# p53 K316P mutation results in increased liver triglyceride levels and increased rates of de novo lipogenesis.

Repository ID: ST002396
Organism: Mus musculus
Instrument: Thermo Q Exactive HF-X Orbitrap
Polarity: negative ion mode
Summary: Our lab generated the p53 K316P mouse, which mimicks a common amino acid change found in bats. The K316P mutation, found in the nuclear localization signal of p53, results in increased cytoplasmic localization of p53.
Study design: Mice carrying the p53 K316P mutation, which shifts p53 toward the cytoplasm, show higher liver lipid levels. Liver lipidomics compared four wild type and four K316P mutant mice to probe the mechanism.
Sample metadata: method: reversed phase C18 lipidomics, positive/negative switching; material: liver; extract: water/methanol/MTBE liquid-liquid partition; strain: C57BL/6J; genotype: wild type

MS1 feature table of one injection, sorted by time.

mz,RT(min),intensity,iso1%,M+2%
1534.0729,14.48,9.5e4,113,-
421.0284,14.48,8.9e4,-,-
1479.0132,14.50,3.0e5,-,-
669.0538,14.50,1.6e5,-,-
563.5783,14.50,1.6e5,-,-
334.9945,14.50,1.3e5,-,-
1765.9490,14.50,1.3e5,-,-
744.5557,14.50,1.2e5,-,-
410.9885,14.50,1.2e5,-,-
454.0368,14.50,1.1e5,-,-
469.0109,14.50,1.1e5,-,-
232.9844,14.50,1.1e5,-,-
669.4585,14.50,9.9e4,-,-
513.0366,14.50,9.4e4,-,-
367.0010,14.50,9.1e4,-,-
454.9955,14.50,8.5e4,-,-
409.3118,14.50,8.2e4,-,-
399.0258,14.50,8.0e4,-,-
429.0364,14.50,7.2e4,-,-
287.0121,14.50,7.1e4,-,-
1472.9665,14.53,2.6e5,-,-
236.9958,14.53,1.4e5,-,-
361.0098,14.53,1.1e5,-,-
333.1359,14.53,1.0e5,-,-
862.5250,14.53,9.7e4,-,-
401.0421,14.53,9.0e4,-,-
473.0229,14.53,7.9e4,-,-
1063.9183,14.55,8.2e5,61,-
956.8672,14.55,5.7e5,72,26
1696.2205,14.55,3.6e5,99,53
1191.9284,14.55,3.3e5,-,-
1424.9682,14.55,1.7e5,-,-
377.0866,14.55,1.5e5,-,-
452.9985,14.55,1.4e5,-,-
863.5958,14.55,1.3e5,-,-
383.0140,14.55,1.1e5,-,-
543.0470,14.55,1.1e5,-,-
498.0427,14.55,1.0e5,-,-
547.0592,14.55,9.1e4,-,-
565.0121,14.55,8.4e4,-,-
365.0233,14.55,7.8e4,-,-
455.0329,14.55,7.8e4,-,-
1114.9150,14.57,3.6e5,64,-
920.8227,14.57,2.8e5,-,-
969.9958,14.57,2.7e5,-,-
1324.1560,14.57,2.1e5,-,-
529.3065,14.57,1.5e5,-,-
291.0075,14.57,1.3e5,-,-
493.0301,14.57,1.2e5,-,-
461.0237,14.57,1.1e5,-,-
240.9898,14.57,9.9e4,-,-
306.9820,14.57,8.8e4,-,-
245.0040,14.57,7.9e4,-,-
1800.1207,14.59,6.8e5,-,-
1087.8947,14.59,4.3e5,-,-
1166.9146,14.59,2.8e5,-,-
479.0145,14.59,1.7e5,-,-
491.0328,14.59,1.2e5,-,-
396.9916,14.59,1.2e5,-,-
791.5456,14.59,1.2e5,-,-
397.0107,14.59,1.1e5,-,-
316.9483,14.59,1.1e5,-,-
331.0217,14.59,1.0e5,-,-
1471.9618,14.62,3.4e5,-,-
218.7235,14.62,1.4e5,-,-
835.5343,14.62,1.3e5,-,-
218.7145,14.62,1.2e5,-,-
717.7504,14.62,1.1e5,-,-
298.0723,14.62,1.0e5,-,-
1716.2460,14.64,2.3e5,-,-
1798.2202,14.64,1.3e5,-,-
551.0336,14.64,1.3e5,-,-
583.0404,14.64,1.3e5,-,-
449.0231,14.64,1.2e5,-,-
459.0082,14.64,1.1e5,-,-
507.0076,14.64,1.1e5,-,-
492.9919,14.64,9.6e4,-,-
364.9849,14.64,9.4e4,-,-
224.9965,14.64,6.0e4,-,-
1216.8313,14.66,1.6e5,-,-
419.0326,14.66,1.2e5,-,-
284.9972,14.66,1.1e5,-,-
541.0309,14.66,9.6e4,-,-
447.0268,14.66,9.4e4,-,-
427.0205,14.66,8.5e4,-,-
467.0331,14.66,8.4e4,-,-
413.0236,14.66,7.1e4,-,-
897.6039,14.69,3.3e5,114,-
929.7840,14.69,2.4e5,-,-
1510.0722,14.69,1.7e5,61,-
243.1798,14.69,1.7e5,-,-
577.5941,14.69,1.4e5,-,-
549.0176,14.69,1.4e5,-,-
471.0262,14.69,1.3e5,-,-
683.0446,14.69,1.2e5,-,-
535.0020,14.69,1.2e5,-,-
299.2595,14.69,1.1e5,-,-
404.9978,14.69,1.1e5,-,-
454.9959,14.69,1.0e5,-,-
539.0335,14.69,9.7e4,-,-
444.9924,14.69,9.1e4,-,-
325.0093,14.69,8.5e4,-,-
204.9891,14.71,1.8e5,-,-
385.0104,14.71,1.6e5,-,-
1229.8331,14.71,1.4e5,-,-
559.0391,14.71,1.2e5,-,-
479.0335,14.71,1.1e5,-,-
360.9911,14.71,1.0e5,-,-
409.0108,14.71,9.3e4,-,-
244.9845,14.71,8.9e4,-,-
368.9789,14.71,6.6e4,-,-
1111.9377,14.73,5.3e5,91,-
323.0132,14.73,1.6e5,-,-
862.5705,14.73,1.5e5,-,-
437.0231,14.73,1.4e5,-,-
430.9951,14.73,1.2e5,-,-
425.0043,14.73,1.1e5,-,-
451.0195,14.73,1.1e5,-,-
218.9882,14.73,1.1e5,-,-
434.9886,14.73,1.1e5,-,-
312.9919,14.73,8.3e4,-,-
230.9870,14.73,7.6e4,-,-
301.0097,14.73,5.5e4,-,-
918.8517,14.75,3.6e5,80,-
1419.1078,14.75,3.0e5,-,-
1536.0897,14.75,2.2e5,108,-
1717.2502,14.75,2.1e5,-,-
411.0071,14.75,1.6e5,-,-
445.0109,14.75,1.1e5,-,-
499.0017,14.75,1.1e5,-,-
394.9951,14.75,1.1e5,-,-
894.0465,14.75,1.1e5,-,-
547.0011,14.75,1.1e5,-,-
1559.0728,14.75,9.9e4,-,-
345.0163,14.75,7.7e4,-,-
511.0009,14.75,7.5e4,-,-
218.7198,14.78,2.2e5,-,-
1265.9816,14.78,1.5e5,-,-
527.0144,14.78,1.1e5,-,-
282.9817,14.78,1.0e5,-,-
257.0043,14.78,9.7e4,-,-
511.0396,14.78,8.7e4,-,-
248.9606,14.80,2.6e5,-,-
1418.1020,14.80,1.9e5,-,-
524.9980,14.80,1.2e5,-,-
458.9897,14.80,1.1e5,-,-
660.9890,14.80,1.1e5,-,-
460.9858,14.80,8.4e4,-,-
329.0036,14.80,7.6e4,-,-
377.0862,14.81,1.6e5,-,-
477.0172,14.81,1.2e5,-,-
472.9852,14.81,1.1e5,-,-
320.9973,14.81,1.0e5,-,-
424.9864,14.81,9.2e4,-,-
470.9888,14.81,8.8e4,-,-
446.9890,14.81,7.3e4,-,-
413.0228,14.81,7.1e4,-,-
802.5624,14.83,9.1e5,39,-
826.5621,14.83,8.0e5,50,-
742.5409,14.83,7.2e5,36,-
762.5097,14.83,7.1e5,-,-
850.5636,14.83,6.5e5,53,-
854.5939,14.83,5.6e5,46,-
830.5944,14.83,5.3e5,73,-
764.5242,14.83,4.6e5,-,-
790.5417,14.83,4.5e5,-,-
804.5760,14.83,4.0e5,-,-
886.5543,14.83,3.5e5,-,-
831.6606,14.83,1.8e5,-,-
680.0360,14.83,1.5e5,-,-
497.0241,14.83,1.1e5,-,-
337.0092,14.83,1.1e5,-,-
346.9939,14.83,1.1e5,-,-
1422.9548,14.83,1.1e5,-,-
351.0073,14.83,1.1e5,-,-
415.0196,14.83,9.9e4,-,-
313.0099,14.83,9.0e4,-,-
523.0405,14.83,7.8e4,-,-
1012.0441,14.85,2.1e5,-,-
605.6255,14.85,2.0e5,-,-
350.1261,14.85,1.8e5,-,-
408.9919,14.85,1.6e5,-,-
290.9871,14.85,1.4e5,-,-
326.9887,14.85,1.3e5,-,-
382.9952,14.85,1.2e5,-,-
861.6130,14.85,1.2e5,-,-
1065.9356,14.88,3.1e5,73,-
350.9887,14.88,1.5e5,-,-
591.6101,14.88,1.4e5,-,-
353.0041,14.88,1.3e5,-,-
407.0133,14.88,1.1e5,-,-
371.0140,14.88,1.1e5,-,-
259.0004,14.88,9.7e4,-,-
381.0164,14.88,9.7e4,-,-
958.8840,14.90,7.2e5,95,26
1393.2267,14.90,3.4e5,-,-
922.8384,14.90,2.8e5,-,-
280.9400,14.90,2.2e5,-,-
529.0110,14.90,1.2e5,-,-
491.0140,14.90,1.1e5,-,-
